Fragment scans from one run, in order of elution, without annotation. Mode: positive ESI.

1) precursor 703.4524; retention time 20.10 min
|peak_mz|abundance|
|---:|---:|
|226.951|16|
|703.455|999|

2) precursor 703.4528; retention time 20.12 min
|peak_mz|abundance|
|---:|---:|
|90.975|14|
|119.085|99|
|226.951|31|
|703.454|999|

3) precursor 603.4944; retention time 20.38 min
|peak_mz|abundance|
|---:|---:|
|319.223|35|
|321.240|458|
|322.243|88|
|601.481|86|
|603.496|999|

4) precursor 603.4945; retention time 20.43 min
|peak_mz|abundance|
|---:|---:|
|321.240|577|
|322.243|86|
|601.481|100|
|603.496|999|

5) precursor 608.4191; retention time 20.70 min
|peak_mz|abundance|
|---:|---:|
|200.951|134|
|336.925|68|
|608.421|999|

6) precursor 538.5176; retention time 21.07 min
|peak_mz|abundance|
|---:|---:|
|252.268|117|
|264.268|999|
|265.272|181|
|282.280|115|
|502.500|37|
|520.508|411|
|521.512|130|

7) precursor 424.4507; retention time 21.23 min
|peak_mz|abundance|
|---:|---:|
|88.074|39|
|172.170|91|
|200.201|211|
|228.232|109|
|256.264|90|
|424.451|999|

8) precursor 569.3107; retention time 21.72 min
|peak_mz|abundance|
|---:|---:|
|81.069|32|
|90.975|216|
|158.963|115|
|226.949|78|
|256.262|40|
|266.287|53|
|284.294|104|
|285.297|45|
|569.314|999|

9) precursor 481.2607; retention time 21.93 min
|peak_mz|abundance|
|---:|---:|
|481.262|999|

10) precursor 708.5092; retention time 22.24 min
|peak_mz|abundance|
|---:|---:|
|439.203|255|
|440.207|72|
|495.265|999|
|496.269|284|
|551.327|446|
|552.330|171|
|553.334|39|
|607.392|170|
|663.452|688|
|664.455|271|
|665.460|50|
|706.148|173|
|706.483|190|
|706.815|112|
|708.509|957|

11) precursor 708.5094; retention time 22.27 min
|peak_mz|abundance|
|---:|---:|
|383.140|35|
|439.203|248|
|440.205|60|
|495.265|999|
|496.269|269|
|497.272|39|
|551.328|486|
|552.331|189|
|553.334|30|
|607.389|155|
|608.396|61|
|663.451|691|
|664.456|309|
|665.458|51|
|706.144|74|
|706.478|74|
|706.815|83|
|708.509|939|

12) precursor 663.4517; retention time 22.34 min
|peak_mz|abundance|
|---:|---:|
|327.075|53|
|383.141|187|
|439.203|632|
|440.207|137|
|495.266|946|
|496.270|301|
|551.329|139|
|607.390|223|
|608.395|113|
|663.453|999|

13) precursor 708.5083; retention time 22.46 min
|peak_mz|abundance|
|---:|---:|
|383.141|45|
|439.203|296|
|440.204|64|
|495.266|992|
|496.268|335|
|497.273|49|
|551.327|545|
|552.331|176|
|607.390|135|
|608.391|62|
|663.452|727|
|664.456|281|
|665.460|70|
|708.510|999|

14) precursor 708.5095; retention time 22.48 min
|peak_mz|abundance|
|---:|---:|
|383.141|37|
|439.203|269|
|440.204|54|
|495.265|999|
|496.269|327|
|497.272|52|
|551.328|454|
|552.331|183|
|607.389|164|
|608.394|53|
|663.452|711|
|664.455|281|
|665.456|49|
|706.143|36|
|706.482|41|
|708.509|899|

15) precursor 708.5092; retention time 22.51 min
|peak_mz|abundance|
|---:|---:|
|383.142|46|
|439.203|260|
|440.207|80|
|495.266|999|
|496.270|344|
|497.272|42|
|551.328|570|
|552.332|159|
|607.390|138|
|608.393|66|
|663.453|701|
|664.456|295|
|665.459|53|
|708.511|962|

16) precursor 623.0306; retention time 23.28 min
|peak_mz|abundance|
|---:|---:|
|125.991|214|
|289.942|185|
|291.940|176|
|329.957|144|
|331.954|328|
|393.973|422|
|413.978|190|
|415.973|194|
|455.987|240|
|475.991|345|
|477.986|348|
|540.006|847|
|558.018|315|
|623.031|999|

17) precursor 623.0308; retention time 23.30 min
|peak_mz|abundance|
|---:|---:|
|289.943|162|
|331.953|241|
|333.947|135|
|351.959|167|
|393.972|452|
|413.978|209|
|415.974|285|
|455.987|305|
|475.994|317|
|477.988|460|
|540.005|841|
|558.018|421|
|623.032|999|

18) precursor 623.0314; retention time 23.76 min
|peak_mz|abundance|
|---:|---:|
|269.937|137|
|289.945|191|
|290.926|104|
|329.958|99|
|331.954|226|
|351.961|191|
|393.971|323|
|413.978|204|
|415.970|242|
|455.989|259|
|475.996|250|
|477.993|372|
|540.006|635|
|558.014|219|
|623.033|999|

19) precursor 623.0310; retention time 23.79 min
|peak_mz|abundance|
|---:|---:|
|125.990|90|
|269.937|110|
|289.943|165|
|290.929|100|
|309.950|90|
|331.954|267|
|351.966|164|
|393.970|381|
|395.967|91|
|413.975|194|
|415.973|156|
|455.988|256|
|457.985|89|
|475.993|304|
|477.990|333|
|540.006|681|
|558.018|256|
|623.031|999|

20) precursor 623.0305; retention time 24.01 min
|peak_mz|abundance|
|---:|---:|
|125.990|124|
|269.937|127|
|289.943|163|
|290.929|106|
|291.939|108|
|331.954|268|
|333.947|89|
|393.972|465|
|413.976|295|
|415.973|217|
|455.986|287|
|475.995|229|
|477.992|393|
|540.006|740|
|541.009|134|
|558.016|323|
|623.032|999|

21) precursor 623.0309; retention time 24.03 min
|peak_mz|abundance|
|---:|---:|
|125.991|172|
|267.940|110|
|289.943|229|
|290.927|159|
|291.939|154|
|311.947|121|
|331.954|253|
|351.959|277|
|373.965|127|
|393.970|442|
|413.976|238|
|415.974|273|
|455.988|312|
|475.993|346|
|477.991|513|
|540.005|999|
|558.016|303|
|623.032|896|

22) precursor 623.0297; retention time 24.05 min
|peak_mz|abundance|
|---:|---:|
|125.991|140|
|269.938|162|
|331.955|288|
|393.971|350|
|413.978|269|
|415.975|221|
|455.987|247|
|475.994|386|
|477.990|411|
|540.006|749|
|558.016|251|
|623.031|999|

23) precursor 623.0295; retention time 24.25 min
|peak_mz|abundance|
|---:|---:|
|125.991|235|
|289.944|233|
|331.954|354|
|351.959|256|
|393.972|532|
|413.977|259|
|455.989|315|
|475.996|308|
|477.990|477|
|540.006|883|
|623.033|999|

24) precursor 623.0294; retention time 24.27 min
|peak_mz|abundance|
|---:|---:|
|331.954|181|
|393.970|339|
|413.974|168|
|415.972|197|
|455.990|193|
|475.992|207|
|477.990|447|
|540.006|619|
|558.016|241|
|623.031|999|

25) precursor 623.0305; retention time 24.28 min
|peak_mz|abundance|
|---:|---:|
|351.962|279|
|393.969|367|
|415.971|273|
|455.989|274|
|477.988|548|
|540.005|761|
|558.017|313|
|623.029|999|

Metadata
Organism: Burkholderia cenocepacia
MS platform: impact II
Strain: J2315
Medium: synthetic CF sputum medium (SCFM2)
Method: positive mode, impact II
Data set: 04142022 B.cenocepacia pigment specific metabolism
